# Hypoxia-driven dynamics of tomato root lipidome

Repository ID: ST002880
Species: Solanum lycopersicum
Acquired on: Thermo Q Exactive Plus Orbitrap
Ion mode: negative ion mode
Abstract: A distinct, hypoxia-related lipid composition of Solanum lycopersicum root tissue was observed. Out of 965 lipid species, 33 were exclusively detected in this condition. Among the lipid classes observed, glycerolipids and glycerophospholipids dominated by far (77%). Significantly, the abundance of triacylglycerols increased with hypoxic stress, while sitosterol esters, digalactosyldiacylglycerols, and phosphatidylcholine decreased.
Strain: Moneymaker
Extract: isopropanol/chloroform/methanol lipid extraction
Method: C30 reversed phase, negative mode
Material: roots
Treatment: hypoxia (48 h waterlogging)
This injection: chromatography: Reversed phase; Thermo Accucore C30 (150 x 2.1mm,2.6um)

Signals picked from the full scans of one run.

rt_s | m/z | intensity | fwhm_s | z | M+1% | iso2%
460 | 119.9334 | 5.6e4 | 94 | - | - | -
462 | 158.9109 | 1.2e5 | 14 | - | - | -
462 | 160.9900 | 1.0e5 | 102 | - | - | -
463 | 143.0703 | 1.0e5 | 528 | - | - | -
465 | 341.2700 | 7.6e4 | 13 | - | - | -
470 | 513.3797 | 1.6e5 | 29 | - | - | -
471 | 115.8779 | 1.3e5 | 19 | - | - | -
471 | 607.3856 | 7.6e4 | 8 | - | - | -
473 | 561.3797 | 3.9e5 | 9 | 1 | 43 | -
473 | 641.4275 | 2.0e5 | 11 | 1 | 58 | -
473 | 642.3470 | 1.4e5 | 9 | 1 | 43 | -
473 | 159.9381 | 6.5e4 | 76 | - | - | -
473 | 596.3572 | 6.1e4 | 9 | - | - | -
473 | 628.2946 | 5.7e4 | 9 | - | - | -
474 | 440.1873 | 1.9e5 | 16 | 1 | 22 | -
474 | 115.9593 | 1.8e5 | 21 | - | - | -
474 | 395.1894 | 1.6e5 | 14 | - | - | -
474 | 118.9314 | 1.4e5 | 44 | - | - | -
476 | 132.9267 | 6.1e4 | 33 | - | - | -
477 | 115.9159 | 1.5e5 | 17 | - | - | -
477 | 115.9405 | 9.2e4 | 87 | - | - | -
477 | 112.9977 | 5.5e4 | 11 | - | - | -
479 | 257.9085 | 2.1e5 | 67 | - | - | -
479 | 150.0008 | 1.3e5 | 183 | - | - | -
481 | 244.8486 | 1.8e5 | 65 | - | - | -
481 | 113.0232 | 1.6e5 | 11 | - | - | -
481 | 213.9182 | 1.0e5 | 59 | - | - | -
481 | 371.8860 | 7.2e4 | 60 | - | - | -
481 | 187.9259 | 7.1e4 | 49 | - | - | -
481 | 154.9732 | 6.2e4 | 54 | - | - | -
482 | 100.9245 | 6.6e5 | 21 | - | - | -
482 | 117.9238 | 2.7e5 | 111 | - | - | -
482 | 245.8488 | 6.2e4 | 33 | - | - | -
482 | 132.9151 | 5.6e4 | 27 | - | - | -
484 | 116.9237 | 1.4e5 | 19 | - | - | -
484 | 144.9175 | 1.1e5 | 54 | - | - | -
484 | 158.9812 | 9.6e4 | 17 | - | - | -
485 | 222.0304 | 6.4e4 | 10 | - | - | -
487 | 158.9822 | 1.0e5 | 8 | - | - | -
487 | 116.8871 | 8.7e4 | 46 | - | - | -
487 | 144.8671 | 8.6e4 | 51 | - | - | -
487 | 305.8970 | 5.9e4 | 73 | - | - | -
487 | 112.9975 | 5.8e4 | 10 | - | - | -
489 | 335.9124 | 8.6e4 | 14 | - | - | -
489 | 499.3644 | 6.4e4 | 16 | - | - | -
490 | 115.9600 | 1.9e5 | 81 | - | - | -
490 | 144.9283 | 1.2e5 | 192 | - | - | -
490 | 144.9796 | 1.0e5 | 78 | - | - | -
492 | 605.4063 | 2.2e5 | 18 | 1 | 38 | -
492 | 627.4478 | 1.4e5 | 6 | 1 | 30 | -
492 | 610.4094 | 7.4e4 | 13 | - | - | -
492 | 159.0410 | 7.3e4 | 36 | - | - | -
492 | 116.9692 | 7.2e4 | 17 | - | - | -
493 | 115.9152 | 2.0e5 | 41 | - | - | -
493 | 144.8654 | 1.1e5 | 115 | - | - | -
493 | 842.5548 | 7.5e4 | 30 | 1 | 49 | -
493 | 100.9287 | 5.5e4 | 24 | - | - | -
495 | 134.9206 | 2.4e5 | 18 | - | - | -
497 | 655.4432 | 6.1e5 | 10 | 1 | 34 | 11
497 | 130.9277 | 4.5e5 | 67 | - | - | -
500 | 213.9102 | 3.2e5 | 78 | - | - | -
500 | 580.3620 | 2.0e5 | 13 | 1 | 22 | -
500 | 115.8800 | 1.1e5 | 27 | - | - | -
501 | 527.3954 | 1.1e5 | 18 | - | - | -
501 | 120.9213 | 5.8e4 | 33 | - | - | -
503 | 792.4826 | 6.9e5 | 14 | 1 | 44 | 12
503 | 112.9456 | 1.3e5 | 19 | - | - | -
503 | 132.9274 | 6.3e4 | 32 | - | - | -
505 | 112.9801 | 1.4e5 | 22 | - | - | -
505 | 449.3641 | 1.3e5 | 13 | 1 | 42 | -
505 | 148.9380 | 1.1e5 | 46 | - | - | -
506 | 522.3565 | 4.0e5 | 11 | 1 | 30 | -
506 | 115.9152 | 2.0e5 | 24 | - | - | -
506 | 158.9674 | 1.3e5 | 32 | - | - | -
506 | 144.9163 | 1.2e5 | 91 | - | - | -
506 | 100.9287 | 6.3e4 | 26 | - | - | -
508 | 825.4565 | 1.2e5 | 10 | 1 | 44 | -
508 | 734.4774 | 1.1e5 | 10 | 1 | 43 | -
508 | 832.5345 | 6.4e4 | 19 | 1 | 43 | -
511 | 754.5026 | 6.1e4 | 30 | - | - | -
512 | 160.8917 | 9.7e4 | 100 | - | - | -
514 | 744.4834 | 8.0e4 | 8 | - | - | -
514 | 840.5402 | 7.1e4 | 24 | 1 | 52 | -
516 | 214.9088 | 9.5e4 | 121 | - | - | -
516 | 119.9307 | 7.3e4 | 70 | - | - | -
517 | 729.1785 | 2.3e5 | 10 | 1 | 63 | 41
517 | 641.4637 | 2.0e5 | 10 | 1 | 35 | -
517 | 327.2906 | 1.6e5 | 11 | 1 | 31 | -
519 | 158.9108 | 9.5e4 | 46 | - | - | -
519 | 165.0400 | 7.4e4 | 6 | - | - | -
519 | 695.4746 | 6.6e4 | 19 | - | - | -
521 | 704.4301 | 4.2e5 | 16 | 1 | 36 | 9
521 | 513.3796 | 1.7e5 | 17 | 1 | 34 | -
521 | 118.9314 | 1.5e5 | 180 | - | - | -
521 | 116.9677 | 9.9e4 | 100 | - | - | -
522 | 100.9245 | 6.2e5 | 24 | - | - | -
522 | 443.8236 | 7.4e4 | 13 | - | - | -
522 | 567.3673 | 6.4e4 | 10 | - | - | -
524 | 147.9201 | 2.8e5 | 246 | - | - | -
525 | 158.9682 | 1.2e5 | 21 | - | - | -
